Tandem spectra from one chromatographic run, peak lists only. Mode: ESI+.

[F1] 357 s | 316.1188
#,peak_mz,rel. int.
1,101.9473,505
2,107.0562,516
3,119.0842,483
4,173.1213,406
5,182.0755,505
6,185.0067,648
7,187.1244,582
8,195.9442,527
9,211.0613,560
10,211.1250,450
11,245.9153,461
12,255.8361,439
13,260.0686,999
14,261.0775,483

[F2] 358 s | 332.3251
#,peak_mz,rel. int.
1,46.9155,132
2,229.1395,218
3,230.1532,183
4,243.1588,229
5,244.1656,178
6,258.1424,245
7,258.1758,191
8,259.9821,143
9,270.1798,148
10,271.1888,135
11,286.2153,614
12,287.2214,240
13,314.2084,999
14,315.2094,221

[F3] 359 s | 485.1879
#,peak_mz,rel. int.
1,102.0920,175
2,155.0853,270
3,165.0674,159
4,166.0867,175
5,209.0883,159
6,227.1062,215
7,240.9932,190
8,245.1125,245
9,267.1022,303
10,273.0108,162
11,321.2763,175
12,340.3165,319
13,374.8427,159
14,485.1906,999

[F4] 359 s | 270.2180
#,peak_mz,rel. int.
1,149.0532,375
2,156.0717,300
3,157.0230,366
4,159.9696,366
5,170.1176,400
6,171.1039,999
7,172.1080,633
8,184.1099,425
9,185.1179,458
10,186.1294,308
11,210.1257,308
12,261.0424,333
13,261.1195,300
14,270.2175,524

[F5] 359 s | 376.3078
#,peak_mz,rel. int.
1,97.9913,256
2,102.0916,529
3,128.1046,285
4,141.0734,250
5,159.1201,343
6,173.8267,256
7,202.1066,801
8,205.1924,261
9,217.1601,256
10,244.0091,320
11,296.1028,250
12,311.2895,476
13,320.7628,279
14,368.3483,999

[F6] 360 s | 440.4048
#,peak_mz,rel. int.
1,102.0898,279
2,109.1006,82
3,112.1213,52
4,123.1162,53
5,199.2457,53
6,205.1039,51
7,283.2628,999
8,284.2630,247
9,300.2880,121
10,312.0567,58
11,340.3184,763
12,341.3255,180
13,399.1393,53
14,440.4041,113

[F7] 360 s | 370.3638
#,peak_mz,rel. int.
1,100.1120,254
2,101.1162,46
3,113.9581,58
4,141.9327,60
5,142.0608,46
6,142.1579,999
7,143.1599,51
8,202.1780,135
9,215.9269,51
10,302.2167,48
11,311.1221,52
12,323.1769,48
13,340.3232,56
14,370.3660,201

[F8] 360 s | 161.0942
#,peak_mz,rel. int.
1,56.0021,234
2,103.0520,638
3,105.0709,292
4,106.0741,204
5,115.0496,453
6,117.0384,230
7,121.0649,661
8,122.0654,311
9,128.0637,277
10,131.0473,999
11,132.0532,223
12,133.1016,292
13,145.0627,884
14,146.0687,346

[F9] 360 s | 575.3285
#,peak_mz,rel. int.
1,191.0575,123
2,193.0463,133
3,235.1750,113
4,268.0868,120
5,271.0639,100
6,292.0919,133
7,299.1609,999
8,300.1617,170
9,301.1332,103
10,316.1557,103
11,317.1746,175
12,385.1045,115
13,389.0439,118
14,493.3861,160

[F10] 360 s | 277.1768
#,peak_mz,rel. int.
1,65.0148,427
2,89.8811,397
3,109.0632,465
4,116.0649,412
5,134.1039,404
6,135.0789,519
7,143.0851,572
8,146.0166,465
9,159.0790,785
10,179.1043,549
11,180.1133,458
12,221.1197,625
13,235.1699,999
14,236.1773,397

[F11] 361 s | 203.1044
#,peak_mz,rel. int.
1,103.0520,494
2,105.0683,755
3,115.0529,318
4,121.0656,431
5,122.1028,335
6,128.0592,500
7,131.0501,721
8,132.0593,340
9,141.0654,522
10,143.0789,426
11,146.0715,931
12,157.0628,318
13,161.0977,999
14,169.0678,324

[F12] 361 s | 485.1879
#,peak_mz,rel. int.
1,113.0226,234
2,131.0817,247
3,155.0835,412
4,159.0798,285
5,183.0782,417
6,191.8838,242
7,227.1090,344
8,227.1391,276
9,241.0816,378
10,245.1143,999
11,246.1204,536
12,419.1716,327
13,451.2343,238
14,485.1884,493

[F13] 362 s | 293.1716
#,peak_mz,rel. int.
1,105.0692,475
2,107.0508,385
3,111.0443,999
4,126.0580,336
5,129.0726,434
6,135.0352,328
7,136.8616,442
8,146.0743,377
9,181.1232,377
10,195.1077,704
11,209.1140,712
12,272.9744,393
13,277.0774,434
14,288.0612,319

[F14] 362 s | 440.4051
#,peak_mz,rel. int.
1,83.0020,235
2,102.0910,245
3,116.1057,240
4,157.1302,240
5,162.9821,240
6,176.1145,294
7,268.0704,260
8,280.0439,240
9,283.2604,916
10,283.3076,289
11,284.2800,274
12,285.2623,240
13,300.2931,362
14,340.3210,999

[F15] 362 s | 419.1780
#,peak_mz,rel. int.
1,98.9828,186
2,134.0632,190
3,135.1092,161
4,160.0906,182
5,161.0970,190
6,197.0742,198
7,246.8621,182
8,250.0905,157
9,255.1490,178
10,270.1307,178
11,273.2014,173
12,283.2641,169
13,396.7569,227
14,419.1791,999

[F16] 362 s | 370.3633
#,peak_mz,rel. int.
1,95.0483,136
2,123.1188,172
3,142.1584,999
4,146.1272,145
5,147.9955,139
6,157.0903,199
7,161.1374,154
8,170.0370,124
9,217.1599,133
10,254.0565,136
11,265.9791,136
12,273.9059,178
13,308.3093,136
14,324.2440,136

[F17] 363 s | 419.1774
#,peak_mz,rel. int.
1,112.0370,315
2,116.9329,292
3,159.0648,287
4,185.1205,248
5,202.1039,254
6,220.9395,292
7,240.1410,265
8,245.8686,248
9,284.8408,276
10,301.1761,243
11,323.8679,260
12,347.1909,254
13,349.1295,260
14,419.1816,999

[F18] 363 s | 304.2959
#,peak_mz,rel. int.
1,91.0549,314
2,97.1027,509
3,132.0954,398
4,150.0877,379
5,165.0494,314
6,173.0454,453
7,176.9846,333
8,212.2487,999
9,212.9626,379
10,239.1581,370
11,247.2344,444
12,258.9657,481
13,265.1682,389
14,288.1491,305

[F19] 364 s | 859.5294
#,peak_mz,rel. int.
1,49.0553,711
2,174.9384,922
3,220.9306,711
4,243.1174,768
5,261.1323,768
6,378.7912,961
7,422.9824,999
8,462.9064,845
9,563.4709,788
10,566.1436,749
11,600.2679,788
12,622.0604,768
13,715.1908,730
14,857.8618,711

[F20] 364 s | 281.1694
#,peak_mz,rel. int.
1,122.0257,487
2,159.1024,290
3,161.0869,393
4,168.0307,999
5,169.0548,418
6,192.9162,367
7,197.1161,282
8,198.0982,435
9,208.0996,333
10,212.1411,350
11,225.1217,384
12,237.1400,401
13,239.1088,376
14,279.1852,273

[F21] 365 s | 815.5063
#,peak_mz,rel. int.
1,165.1363,87
2,186.1020,77
3,200.0978,75
4,350.1492,68
5,366.3247,87
6,377.2238,83
7,387.3300,68
8,410.7866,95
9,428.3782,75
10,460.7546,97
11,548.4064,85
12,609.0922,70
13,730.3499,75
14,815.5124,999

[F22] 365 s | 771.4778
#,peak_mz,rel. int.
1,85.0858,104
2,198.9704,73
3,219.1656,189
4,258.1175,99
5,303.1411,73
6,331.1691,83
7,386.8680,90
8,387.3770,87
9,511.3460,83
10,606.7023,78
11,756.6439,74
12,769.3773,80
13,769.4766,85
14,771.4807,999

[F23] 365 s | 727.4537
#,peak_mz,rel. int.
1,138.0798,95
2,183.0949,97
3,215.0882,108
4,234.9871,93
5,263.9509,93
6,412.7778,97
7,462.3197,104
8,507.9400,104
9,517.9927,121
10,579.9943,102
11,641.3497,138
12,642.9233,106
13,643.0849,104
14,727.4591,999

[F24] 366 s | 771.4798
#,peak_mz,rel. int.
1,150.1900,69
2,183.0948,59
3,185.0812,50
4,219.1729,109
5,243.1100,54
6,243.1275,51
7,284.1725,51
8,286.1320,53
9,331.1836,62
10,484.2722,50
11,593.7070,55
12,635.0893,50
13,686.3765,52
14,771.4825,999

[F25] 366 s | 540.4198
#,peak_mz,rel. int.
1,102.0897,223
2,123.1146,117
3,129.0658,91
4,171.8639,112
5,193.7853,110
6,283.2603,666
7,300.2917,139
8,301.2968,134
9,318.7906,95
10,340.3190,999
11,341.3220,324
12,366.3296,115
13,367.3311,95
14,540.4263,203

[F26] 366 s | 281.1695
#,peak_mz,rel. int.
1,121.0230,340
2,125.0321,373
3,140.9527,428
4,149.0213,999
5,155.0611,395
6,158.0546,549
7,184.1160,768
8,192.9273,417
9,197.1176,483
10,199.8839,417
11,208.9269,472
12,250.1313,395
13,264.9866,406
14,269.1142,516

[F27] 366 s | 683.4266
#,peak_mz,rel. int.
1,127.0397,81
2,155.0661,82
3,213.1107,91
4,215.0911,84
5,273.1388,118
6,331.1729,74
7,347.1618,123
8,486.9609,76
9,577.8439,76
10,597.3177,156
11,598.3332,92
12,611.3735,74
13,680.5111,86
14,683.4319,999

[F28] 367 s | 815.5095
#,peak_mz,rel. int.
1,159.0998,571
2,165.9301,742
3,197.9749,500
4,320.8908,585
5,352.1819,642
6,421.2278,514
7,451.9150,485
8,476.1725,642
9,512.3005,571
10,535.4097,628
11,699.3738,556
12,739.1548,556
13,744.3969,500
14,815.5026,999

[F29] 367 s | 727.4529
#,peak_mz,rel. int.
1,214.1203,30
2,217.0944,27
3,244.1210,29
4,329.2344,29
5,391.1856,44
6,419.2349,42
7,480.2382,32
8,641.3552,51
9,642.4949,29
10,643.3428,30
11,659.6454,31
12,673.1535,41
13,690.4966,30
14,727.4587,999

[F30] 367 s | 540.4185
#,peak_mz,rel. int.
1,102.0912,192
2,123.1133,260
3,128.1067,201
4,147.0696,129
5,148.0779,105
6,257.7565,107
7,279.9442,105
8,283.2600,721
9,284.2655,164
10,285.2704,216
11,300.2887,120
12,340.3203,999
13,341.3202,393
14,344.2525,122

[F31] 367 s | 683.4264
#,peak_mz,rel. int.
1,140.0892,37
2,157.0878,28
3,199.0920,46
4,228.1272,32
5,243.1171,31
6,385.7373,30
7,405.1760,45
8,435.2211,43
9,463.2492,55
10,597.3179,53
11,598.3275,32
12,599.3409,28
13,658.5826,31
14,683.4336,999

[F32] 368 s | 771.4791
#,peak_mz,rel. int.
1,128.0368,318
2,171.0665,384
3,219.1724,589
4,241.0210,324
5,325.1660,284
6,361.7451,298
7,379.2176,291
8,409.0178,377
9,439.1439,278
10,492.2066,291
11,497.4044,311
12,647.3626,265
13,652.5639,265
14,771.4842,999

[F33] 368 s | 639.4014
#,peak_mz,rel. int.
1,115.0551,62
2,133.0397,55
3,156.0717,100
4,166.0764,54
5,199.0953,70
6,287.0690,58
7,301.1388,115
8,321.0551,70
9,361.1795,70
10,361.1909,83
11,553.2930,81
12,554.2842,53
13,613.8867,56
14,639.4083,999

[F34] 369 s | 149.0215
#,peak_mz,rel. int.
1,106.0618,379
2,107.0769,589
3,121.0273,999
4,130.0673,547
5,133.9573,410
6,136.1152,147

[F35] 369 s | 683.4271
#,peak_mz,rel. int.
1,111.0448,39
2,183.0923,38
3,199.0969,53
4,200.1121,39
5,215.0855,60
6,222.1157,37
7,229.0932,39
8,243.1208,60
9,287.1519,39
10,301.1393,51
11,331.1612,38
12,542.0304,37
13,597.3235,76
14,683.4315,999

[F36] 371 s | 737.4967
#,peak_mz,rel. int.
1,263.1981,223
2,272.8693,232
3,286.1928,228
4,321.9651,198
5,370.8992,203
6,400.2536,193
7,456.3138,203
8,476.7724,198
9,496.2642,218
10,544.2011,242
11,596.3876,203
12,603.7695,193
13,626.8154,193
14,737.5044,999

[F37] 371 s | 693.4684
#,peak_mz,rel. int.
1,204.9814,36
2,205.0356,44
3,365.1374,38
4,367.1140,46
5,413.2635,36
6,419.1734,46
7,421.9433,45
8,472.8040,45
9,475.0399,43
10,481.0978,45
11,605.7520,44
12,665.1728,40
13,686.4177,36
14,693.4725,999

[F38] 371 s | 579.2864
#,peak_mz,rel. int.
1,193.0105,61
2,247.2159,70
3,285.1737,62
4,290.9198,68
5,295.1105,65
6,301.1396,999
7,301.2233,76
8,302.1443,100
9,311.1716,65
10,318.2086,61
11,411.4894,62
12,412.2448,69
13,416.1133,62
14,419.1721,76

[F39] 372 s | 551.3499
#,peak_mz,rel. int.
1,109.9068,50
2,111.0428,67
3,133.9689,40
4,155.0697,50
5,156.0743,52
6,171.0640,79
7,186.0846,71
8,188.0661,40
9,198.1293,40
10,301.1437,45
11,465.2480,157
12,466.2471,85
13,510.6583,40
14,551.3537,999

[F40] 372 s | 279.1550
#,peak_mz,rel. int.
1,121.0268,169
2,135.1001,44
3,135.9784,41
4,137.0691,39
5,148.9585,46
6,149.0230,999
7,150.0261,149
8,160.1084,42
9,167.0373,46
10,171.9659,43
11,199.1055,40
12,216.1407,38
13,233.1299,40
14,260.1813,41

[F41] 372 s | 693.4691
#,peak_mz,rel. int.
1,135.1199,500
2,181.0835,500
3,209.1345,553
4,241.1046,553
5,242.1689,478
6,299.0592,531
7,301.2248,595
8,417.3525,574
9,419.1787,999
10,423.9863,595
11,449.3636,500
12,449.9926,489
13,517.7988,521
14,548.9993,489

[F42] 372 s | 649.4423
#,peak_mz,rel. int.
1,86.9374,29
2,202.8839,28
3,279.0592,32
4,323.2286,31
5,341.2422,37
6,378.2224,28
7,437.3858,34
8,439.4571,30
9,545.2856,27
10,563.9725,28
11,569.3122,33
12,595.2658,27
13,598.5098,34
14,649.4474,999

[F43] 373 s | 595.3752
#,peak_mz,rel. int.
1,155.0639,119
2,173.0169,76
3,201.0820,81
4,243.1178,73
5,245.0941,122
6,272.1796,74
7,319.1631,115
8,320.2321,73
9,357.7626,76
10,387.2250,93
11,412.2530,77
12,452.3306,77
13,509.2684,103
14,595.3813,999

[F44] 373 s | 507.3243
#,peak_mz,rel. int.
1,127.0389,49
2,155.0657,76
3,156.1166,56
4,199.0466,53
5,216.0442,67
6,250.0658,52
7,364.0964,50
8,381.1942,63
9,394.1847,49
10,414.3815,49
11,421.2195,105
12,435.2302,50
13,460.2498,49
14,507.3275,999

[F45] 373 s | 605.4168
#,peak_mz,rel. int.
1,156.1887,34
2,206.8983,37
3,273.9426,31
4,320.8914,33
5,349.1672,32
6,350.8615,34
7,431.2469,34
8,435.8180,33
9,554.4039,37
10,556.3646,31
11,571.0662,34
12,579.8611,36
13,597.0982,31
14,605.4225,999

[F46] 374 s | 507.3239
#,peak_mz,rel. int.
1,111.0784,29
2,155.0645,62
3,171.0633,32
4,172.0632,31
5,178.0056,27
6,200.1012,74
7,221.9022,30
8,243.1093,33
9,259.1169,44
10,381.1835,31
11,421.2149,107
12,422.2272,60
13,500.2185,29
14,507.3270,999

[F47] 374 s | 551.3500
#,peak_mz,rel. int.
1,111.0343,72
2,115.9649,88
3,133.9688,80
4,171.0665,115
5,187.0211,78
6,255.2223,97
7,314.7172,102
8,316.1878,123
9,317.2008,75
10,349.1149,75
11,425.2124,125
12,434.9123,80
13,539.5033,87
14,551.3536,999

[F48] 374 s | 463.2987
#,peak_mz,rel. int.
1,127.0378,79
2,156.0767,98
3,170.9494,76
4,185.1233,74
5,188.0651,118
6,234.1337,77
7,245.1172,74
8,337.1607,103
9,359.7491,95
10,377.1957,194
11,378.1925,84
12,393.2049,88
13,405.7598,77
14,463.2985,999

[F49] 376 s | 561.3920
#,peak_mz,rel. int.
1,121.1019,38
2,283.1971,40
3,315.2080,52
4,331.1729,48
5,341.9776,43
6,371.8043,40
7,383.1812,48
8,384.1325,40
9,386.8289,42
10,411.1700,42
11,447.1507,43
12,473.5356,50
13,511.4902,57
14,561.3941,999

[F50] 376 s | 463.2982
#,peak_mz,rel. int.
1,155.0810,50
2,156.0747,87
3,186.0858,57
4,199.0911,71
5,216.0966,53
6,231.8368,55
7,243.1205,63
8,301.1346,65
9,337.1567,80
10,339.1602,51
11,341.2418,54
12,348.1521,57
13,388.8358,53
14,463.2993,999

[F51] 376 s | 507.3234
#,peak_mz,rel. int.
1,127.0343,77
2,150.0486,71
3,171.0899,109
4,191.0933,68
5,248.0080,74
6,265.1585,74
7,269.1306,79
8,319.8863,77
9,333.2516,76
10,357.0321,71
11,392.6720,73
12,440.1495,73
13,505.3490,115
14,507.3268,999

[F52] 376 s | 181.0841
#,peak_mz,rel. int.
1,86.8872,94
2,96.0152,129
3,101.9454,105
4,107.0481,999
5,107.0871,115
6,108.0488,134
7,109.0549,68
8,109.0840,71
9,113.9581,26
10,121.0646,107
11,137.9629,113
12,139.0944,139
13,152.0546,87

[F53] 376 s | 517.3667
#,peak_mz,rel. int.
1,52.9554,30
2,223.1729,36
3,234.1793,32
4,274.0768,30
5,286.2500,45
6,308.9667,45
7,312.9715,38
8,349.1723,46
9,386.8368,38
10,439.8113,37
11,465.7155,33
12,483.1999,35
13,515.4405,37
14,517.3696,999

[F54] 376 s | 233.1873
#,peak_mz,rel. int.
1,105.0682,435
2,107.0830,282
3,133.0649,290
4,137.0922,351
5,144.0964,366
6,145.0585,359
7,159.1150,305
8,161.1265,328
9,172.0858,313
10,173.1371,297
11,201.1269,420
12,217.1576,999
13,230.9254,336
14,233.1889,839

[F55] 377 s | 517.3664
#,peak_mz,rel. int.
1,90.0076,34
2,133.0764,37
3,158.9645,30
4,171.1134,32
5,253.1596,30
6,256.1325,36
7,301.1383,30
8,310.1401,34
9,313.1971,35
10,349.1885,47
11,356.0702,31
12,432.2391,31
13,446.7723,31
14,517.3695,999

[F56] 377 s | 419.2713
#,peak_mz,rel. int.
1,121.9687,146
2,129.0546,103
3,171.0535,112
4,199.9854,112
5,216.9314,103
6,235.1429,127
7,253.1501,103
8,277.1604,115
9,293.1337,108
10,301.1417,105
11,302.1961,110
12,376.8686,105
13,398.2056,120
14,419.2743,999

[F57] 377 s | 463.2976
#,peak_mz,rel. int.
1,109.0612,136
2,125.0523,136
3,134.9405,162
4,155.0886,147
5,156.0742,176
6,168.0755,158
7,233.9084,151
8,243.1486,176
9,343.8170,165
10,348.1040,162
11,385.3165,224
12,391.1985,136
13,423.2528,176
14,463.3000,999

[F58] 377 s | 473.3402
#,peak_mz,rel. int.
1,178.1012,56
2,192.9109,50
3,197.0325,49
4,201.8390,50
5,221.1290,61
6,265.1230,57
7,270.0851,65
8,278.2816,68
9,343.0756,53
10,359.2736,64
11,379.7178,50
12,414.1502,55
13,471.7877,61
14,473.3408,999

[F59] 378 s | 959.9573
#,peak_mz,rel. int.
1,273.1753,367
2,312.8978,367
3,383.2477,307
4,405.1747,999
5,423.1218,316
6,424.4740,418
7,502.2639,401
8,516.5085,341
9,641.8293,393
10,698.3433,470
11,735.9340,350
12,769.8860,333
13,786.6662,367
14,873.0160,367

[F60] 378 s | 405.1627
#,peak_mz,rel. int.
1,46.0133,317
2,105.0720,407
3,133.0652,999
4,134.0702,338
5,138.9889,289
6,164.0588,523
7,255.1110,276
8,271.0706,276
9,283.2609,262
10,296.2433,351
11,307.1992,331
12,321.1408,338
13,347.1540,296
14,365.2022,296

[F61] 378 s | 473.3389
#,peak_mz,rel. int.
1,93.0735,51
2,133.0925,51
3,177.1621,46
4,197.1386,44
5,250.1794,47
6,287.2680,46
7,350.8127,41
8,364.7306,42
9,384.0039,47
10,387.1658,52
11,396.3964,56
12,409.4486,59
13,428.7411,47
14,473.3424,999

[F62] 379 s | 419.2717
#,peak_mz,rel. int.
1,133.0626,245
2,181.0485,232
3,188.9751,245
4,192.2121,327
5,199.0435,258
6,215.7515,239
7,278.9061,245
8,284.1649,339
9,293.1305,258
10,316.1452,295
11,335.3042,232
12,347.0538,339
13,379.1594,264
14,419.2758,999

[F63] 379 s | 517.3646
#,peak_mz,rel. int.
1,121.1085,303
2,167.0860,251
3,179.9521,234
4,190.0794,228
5,195.0760,245
6,227.8627,297
7,278.9327,251
8,312.2960,285
9,384.2146,291
10,460.3065,348
11,468.2836,314
12,483.2657,245
13,514.3253,245
14,517.3680,999

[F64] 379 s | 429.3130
#,peak_mz,rel. int.
1,123.1233,96
2,125.0433,86
3,181.1262,144
4,211.0181,86
5,222.9471,128
6,238.9335,104
7,246.8528,88
8,281.0843,88
9,282.3471,98
10,312.2951,100
11,322.8837,112
12,356.2166,112
13,368.3488,88
14,429.3157,999

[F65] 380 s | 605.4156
#,peak_mz,rel. int.
1,81.9751,83
2,142.0915,122
3,204.0077,85
4,219.0793,95
5,281.2474,103
6,303.1306,122
7,319.1281,85
8,327.1894,99
9,335.1543,91
10,338.0062,87
11,354.2504,109
12,372.1494,107
13,392.7426,89
14,605.4190,999

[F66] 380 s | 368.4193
#,peak_mz,rel. int.
1,96.0892,238
2,156.1735,228
3,157.1849,259
4,177.1619,228
5,254.2766,280
6,256.3009,694
7,257.3025,212
8,261.9109,228
9,263.1539,243
10,278.0388,243
11,284.1221,223
12,329.2375,228
13,332.1912,259
14,368.4231,999

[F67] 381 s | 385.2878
#,peak_mz,rel. int.
1,146.0381,193
2,154.9942,144
3,175.0120,130
4,181.0858,155
5,217.1070,165
6,221.0961,197
7,243.1607,137
8,262.8847,151
9,339.3396,155
10,341.3592,158
11,356.3214,183
12,365.7686,165
13,370.3623,186
14,385.2905,999

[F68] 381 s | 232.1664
#,peak_mz,rel. int.
1,131.0773,124
2,147.1134,144
3,160.0772,266
4,162.1952,124
5,167.9128,133
6,184.1159,202
7,187.0924,122
8,189.1145,131
9,193.0731,142
10,202.1216,260
11,216.1358,999
12,217.1460,515
13,218.1485,235
14,232.1676,761

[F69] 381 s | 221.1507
#,peak_mz,rel. int.
1,91.0570,553
2,103.0512,562
3,107.0865,766
4,109.0984,592
5,109.1157,524
6,110.0652,534
7,119.0855,795
8,120.0767,543
9,135.1159,999
10,137.0999,553
11,138.0710,805
12,145.1000,892
13,153.0913,941
14,162.1335,553

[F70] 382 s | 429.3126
#,peak_mz,rel. int.
1,92.0489,375
2,95.0890,500
3,129.9900,479
4,136.9290,500
5,202.1143,385
6,219.0440,437
7,249.0464,406
8,256.9100,437
9,311.2869,572
10,321.9791,479
11,366.2256,479
12,368.2624,458
13,398.2964,489
14,429.3147,999

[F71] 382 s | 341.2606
#,peak_mz,rel. int.
1,103.0516,400
2,105.0311,450
3,105.0659,509
4,145.1016,350
5,183.1002,380
6,184.1062,470
7,185.1122,310
8,198.9282,360
9,219.0146,330
10,238.0818,290
11,238.2661,350
12,277.7236,679
13,324.1614,320
14,341.2625,999

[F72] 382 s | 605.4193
#,peak_mz,rel. int.
1,128.0389,999
2,149.1308,507
3,184.1008,825
4,186.0884,536
5,186.9800,507
6,214.0764,608
7,273.0861,637
8,280.8537,507
9,283.2069,593
10,295.1920,680
11,332.2529,709
12,338.2772,593
13,351.0099,593
14,552.2302,651

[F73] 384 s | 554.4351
#,peak_mz,rel. int.
1,102.0900,225
2,115.0373,125
3,123.1135,184
4,177.0378,92
5,224.9430,92
6,260.1397,117
7,283.2608,663
8,284.2685,182
9,292.0515,97
10,340.3182,999
11,341.3253,371
12,343.3487,101
13,366.3426,127
14,445.1335,101

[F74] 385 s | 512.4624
#,peak_mz,rel. int.
1,94.0768,223
2,102.1003,274
3,103.0922,208
4,108.0948,223
5,128.0640,274
6,213.1024,208
7,230.8593,233
8,273.9788,294
9,295.2303,228
10,311.3000,208
11,328.3364,259
12,368.3484,999
13,431.7927,228
14,512.4662,218

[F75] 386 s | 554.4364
#,peak_mz,rel. int.
1,102.0906,295
2,116.1079,169
3,119.0822,176
4,123.1168,395
5,128.1059,256
6,133.0856,166
7,247.1595,169
8,283.2606,578
9,284.2680,206
10,295.7228,189
11,301.1590,173
12,340.3187,999
13,341.3236,312
14,350.1831,149

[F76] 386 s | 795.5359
#,peak_mz,rel. int.
1,302.1477,95
2,331.2166,73
3,339.1459,70
4,349.1861,89
5,455.8210,64
6,541.7340,75
7,593.2714,84
8,605.9286,87
9,639.5371,75
10,656.3372,64
11,682.5438,73
12,770.3943,75
13,790.8812,66
14,795.5403,999

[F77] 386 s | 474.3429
#,peak_mz,rel. int.
1,135.1140,767
2,148.0731,785
3,187.1137,999
4,195.0650,803
5,198.8808,714
6,219.1298,821
7,224.8950,749
8,263.8057,785
9,267.1558,892
10,295.1891,945
11,301.1521,785
12,357.1979,678
13,425.1797,678
14,474.3443,999

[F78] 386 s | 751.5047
#,peak_mz,rel. int.
1,130.8881,672
2,268.1163,908
3,314.1067,690
4,334.7979,963
5,359.2925,727
6,382.8466,690
7,412.9037,927
8,444.1762,890
9,455.7318,763
10,602.6211,690
11,657.3218,709
12,709.3573,999
13,711.3740,690
14,736.6146,727

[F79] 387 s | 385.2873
#,peak_mz,rel. int.
1,99.0423,155
2,99.0581,144
3,116.1069,152
4,122.0611,135
5,133.0627,163
6,155.9574,146
7,193.0215,155
8,214.9279,138
9,220.9071,141
10,240.1196,152
11,294.1469,149
12,306.1953,160
13,362.0330,138
14,385.2882,999

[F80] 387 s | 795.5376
#,peak_mz,rel. int.
1,136.1269,237
2,229.0361,216
3,250.1820,210
4,326.9667,216
5,349.1855,405
6,349.9633,237
7,362.6922,216
8,388.8512,237
9,455.3154,231
10,503.7147,231
11,525.9740,226
12,792.4100,205
13,792.8527,200
14,795.5399,999

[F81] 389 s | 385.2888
#,peak_mz,rel. int.
1,107.0480,188
2,109.1027,144
3,123.1255,156
4,143.9986,131
5,144.9292,137
6,153.0519,131
7,175.1465,150
8,255.9223,137
9,309.0858,207
10,309.1997,121
11,359.1641,156
12,368.9736,124
13,379.4230,163
14,385.2882,999

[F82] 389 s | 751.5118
#,peak_mz,rel. int.
1,239.0228,215
2,279.2087,210
3,293.2498,246
4,361.8966,287
5,426.1363,210
6,430.8126,205
7,569.3019,195
8,580.4790,220
9,607.5218,195
10,692.1503,200
11,694.3619,210
12,717.8123,271
13,720.0538,261
14,751.5089,999

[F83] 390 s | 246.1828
#,peak_mz,rel. int.
1,105.0679,31
2,132.0756,52
3,140.0515,35
4,189.1154,38
5,200.1073,39
6,214.1152,154
7,215.1252,137
8,216.1349,135
9,221.1007,38
10,228.1061,43
11,230.1532,999
12,231.1604,288
13,232.1626,135
14,246.1847,755

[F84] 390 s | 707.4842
#,peak_mz,rel. int.
1,131.0726,47
2,133.9803,54
3,172.1225,61
4,226.1533,56
5,240.1781,57
6,314.2582,65
7,342.8174,62
8,384.2614,52
9,407.1079,79
10,419.1840,51
11,420.0728,69
12,520.3651,47
13,705.4832,56
14,707.4885,999

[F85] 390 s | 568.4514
#,peak_mz,rel. int.
1,102.0903,148
2,110.0090,36
3,123.1159,108
4,278.7432,35
5,311.0856,41
6,311.2912,582
7,312.2995,124
8,325.1265,36
9,328.3192,67
10,368.3507,999
11,369.3517,250
12,370.3577,79
13,394.3678,83
14,568.4446,94

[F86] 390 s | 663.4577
#,peak_mz,rel. int.
1,220.9307,16
2,309.2034,20
3,310.2101,15
4,311.2802,17
5,340.1838,20
6,377.1622,15
7,390.3126,15
8,403.8775,16
9,482.2773,29
10,495.2582,15
11,502.7010,18
12,513.8970,17
13,609.4611,18
14,663.4615,999

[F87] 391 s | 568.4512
#,peak_mz,rel. int.
1,102.0900,263
2,123.1150,213
3,215.1353,52
4,215.9155,49
5,301.1439,64
6,311.2928,802
7,312.2931,171
8,331.9598,49
9,368.3510,999
10,369.1575,49
11,369.3540,298
12,394.3693,77
13,395.3693,95
14,565.3458,48

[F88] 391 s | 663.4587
#,peak_mz,rel. int.
1,139.0383,20
2,160.9583,22
3,207.1445,20
4,309.1957,23
5,309.2196,24
6,378.1819,21
7,381.7182,27
8,383.1506,23
9,384.2305,24
10,403.3980,20
11,439.2061,21
12,482.2734,34
13,560.2775,21
14,663.4642,999

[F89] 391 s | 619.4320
#,peak_mz,rel. int.
1,185.0963,28
2,226.9595,31
3,249.1192,40
4,290.2142,28
5,301.1592,28
6,345.2581,26
7,422.8560,27
8,437.2315,36
9,480.9761,28
10,486.2549,31
11,487.3704,31
12,602.9879,26
13,617.4628,26
14,619.4361,999

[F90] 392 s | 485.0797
#,peak_mz,rel. int.
1,116.0008,963
2,137.0948,872
3,143.1544,763
4,151.0746,818
5,161.1326,999
6,171.0797,799
7,212.0953,926
8,253.2358,944
9,280.8610,890
10,297.3716,854
11,311.2946,799
12,317.1620,836
13,395.9768,781
14,426.7820,799

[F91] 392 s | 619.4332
#,peak_mz,rel. int.
1,117.0923,17
2,119.0822,17
3,121.0977,14
4,153.9925,15
5,202.1079,16
6,282.8961,16
7,322.9698,15
8,336.2017,14
9,351.3016,14
10,423.0688,16
11,437.2371,36
12,447.4123,15
13,547.5453,14
14,619.4377,999

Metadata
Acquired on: maXis
Dose: 10 µM
Run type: standard
Extract: methanol
Title: NIH Pharmacologically Active Library
